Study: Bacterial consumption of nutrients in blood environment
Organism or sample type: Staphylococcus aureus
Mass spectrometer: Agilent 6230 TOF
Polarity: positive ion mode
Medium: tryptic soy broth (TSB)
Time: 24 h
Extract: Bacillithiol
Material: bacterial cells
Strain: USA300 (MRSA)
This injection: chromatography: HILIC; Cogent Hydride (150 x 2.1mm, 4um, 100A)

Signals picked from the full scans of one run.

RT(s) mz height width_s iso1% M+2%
710 225.130 6.6e3 7 - -
710 235.219 6.1e3 4 - -
710 263.188 6.0e3 10 - -
710 708.384 6.0e3 4 - -
711 451.167 2.9e4 4 - -
711 598.338 2.0e4 5 - -
711 429.181 1.9e4 7 - -
711 203.144 1.8e4 7 - -
711 686.401 1.8e4 5 45 -
711 407.202 1.7e4 6 - -
711 61.052 1.5e4 150 - -
711 204.141 1.0e4 6 - -
711 158.153 9.1e3 8 - -
711 509.123 7.2e3 6 - -
711 711.239 7.1e3 5 - -
711 339.209 6.8e3 12 - -
711 397.310 6.4e3 5 - -
712 191.081 5.1e4 6 - -
712 359.173 3.1e4 6 - -
712 337.190 1.7e4 6 - -
712 264.198 1.7e4 7 - -
712 391.194 1.5e4 6 - -
712 495.249 1.4e4 7 - -
712 287.237 1.2e4 5 - -
712 218.157 1.1e4 7 - -
712 302.216 1.1e4 5 - -
712 56.050 1.1e4 7 - -
712 576.357 1.0e4 5 - -
712 267.069 9.3e3 7 - -
712 417.128 9.1e3 5 - -
712 513.264 8.7e3 4 - -
712 409.201 7.7e3 8 - -
712 555.295 7.7e3 5 - -
712 228.144 6.8e3 9 - -
712 578.390 6.0e3 75 - -
713 448.188 3.4e4 6 20 -
713 318.106 2.5e4 7 - -
713 227.147 1.7e4 10 - -
713 317.190 1.3e4 7 - -
713 249.134 1.1e4 5 - -
713 355.139 9.8e3 4 - -
713 329.199 9.6e3 7 - -
713 342.216 8.3e3 4 - -
713 288.686 6.9e3 5 - -
713 605.416 6.0e3 9 - -
713 557.284 6.0e3 6 - -
714 429.332 8.9e3 7 - -
714 511.416 6.2e3 6 - -
714 389.247 5.9e3 7 - -
715 431.233 3.7e4 6 - -
715 291.209 3.3e4 6 - -
715 518.198 2.4e4 6 28 -
715 273.223 2.3e4 5 - -
715 348.087 1.8e4 8 - -
715 370.228 1.0e4 8 - -
715 114.018 8.0e3 17 - -
715 109.522 7.1e3 7 - -
715 93.504 6.2e3 13 - -
716 219.091 4.3e4 5 - -
716 537.202 3.6e4 5 - -
716 540.179 2.9e4 10 - -
716 412.229 2.1e4 7 - -
716 453.216 2.1e4 9 - -
716 445.252 1.6e4 7 - -
716 237.139 1.6e4 7 - -
716 210.199 9.7e3 6 - -
716 288.216 8.6e3 7 - -
716 456.201 6.7e3 4 - -
716 369.244 6.4e3 5 - -
716 384.235 6.1e3 4 - -
716 276.163 5.9e3 6 - -
717 307.214 1.8e4 8 35 -
717 305.226 1.5e4 8 - -
717 338.058 1.4e4 6 - -
717 322.199 9.8e3 8 - -
717 158.156 9.1e3 5 - -
717 604.420 9.0e3 4 - -
717 295.217 7.7e3 10 - -
717 320.138 6.8e3 15 - -
718 184.989 4.7e4 7 - -
718 132.533 4.5e4 7 16 -
718 83.997 2.9e4 7 - -
718 111.521 2.5e4 7 - -
718 98.010 1.7e4 7 - -
718 613.409 1.7e4 7 - -
718 70.031 1.5e4 24 - -
718 206.064 1.3e4 13 - -
718 113.018 1.2e4 6 - -
718 112.520 1.1e4 6 - -
718 209.562 8.1e3 5 - -
718 326.094 7.5e3 4 - -
718 215.989 7.4e3 5 - -
718 92.504 7.4e3 5 - -
718 123.568 6.1e3 4 - -
718 224.019 6.0e3 4 - -
719 91.505 5.2e4 7 - -
719 226.017 5.2e4 7 12 39
719 243.113 5.1e4 4 - -
719 131.571 4.9e4 15 - -
719 120.069 4.2e4 19 - -
